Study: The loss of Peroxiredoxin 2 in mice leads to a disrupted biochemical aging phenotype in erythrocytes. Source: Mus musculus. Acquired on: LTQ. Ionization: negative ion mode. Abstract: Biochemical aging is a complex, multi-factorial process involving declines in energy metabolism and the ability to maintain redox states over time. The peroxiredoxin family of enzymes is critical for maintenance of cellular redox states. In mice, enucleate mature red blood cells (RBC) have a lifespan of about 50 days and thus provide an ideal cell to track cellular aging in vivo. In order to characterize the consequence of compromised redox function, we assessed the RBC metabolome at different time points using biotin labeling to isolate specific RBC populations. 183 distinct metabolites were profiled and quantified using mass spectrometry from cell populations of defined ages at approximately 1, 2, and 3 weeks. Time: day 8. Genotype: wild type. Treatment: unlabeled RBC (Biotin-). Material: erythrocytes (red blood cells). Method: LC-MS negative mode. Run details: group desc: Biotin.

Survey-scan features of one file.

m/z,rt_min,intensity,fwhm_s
246.9,0.06,1.5e3,5
313.0,0.13,1.1e3,3
222.1,0.16,1.3e3,4
204.3,0.18,1.1e3,3
245.0,0.22,1.7e3,16
120.4,0.24,3.2e3,6
206.2,0.25,1.1e3,7
286.3,0.26,9.5e2,6
351.0,0.30,1.2e3,4
263.1,0.30,1.0e3,4
329.8,0.30,9.5e2,6
246.4,0.30,1.2e3,5
299.1,0.30,1.0e3,21
272.9,0.36,1.1e3,4
111.3,0.41,3.1e3,5
244.2,0.42,1.2e3,5
246.1,0.43,1.2e3,10
372.7,0.50,1.0e3,6
286.3,0.50,9.7e2,6
295.1,0.51,9.4e2,5
222.3,0.53,1.8e3,6
389.0,0.54,1.2e3,2
325.0,0.54,1.2e3,4
342.9,0.54,1.0e3,2
796.4,0.55,3.2e3,2
805.1,0.55,1.7e3,2
604.8,0.56,1.9e3,3
381.3,0.56,9.3e2,5
483.0,0.57,2.8e3,3
716.4,0.57,1.3e3,2
525.0,0.57,1.2e3,2
246.8,0.57,1.2e3,8
370.9,0.57,7.8e3,2
422.1,0.57,6.3e3,3
432.8,0.57,5.1e3,2
353.0,0.57,5.1e3,2
210.9,0.57,4.6e3,3
358.9,0.57,3.3e3,4
335.0,0.57,1.4e3,2
556.5,0.57,1.3e3,3
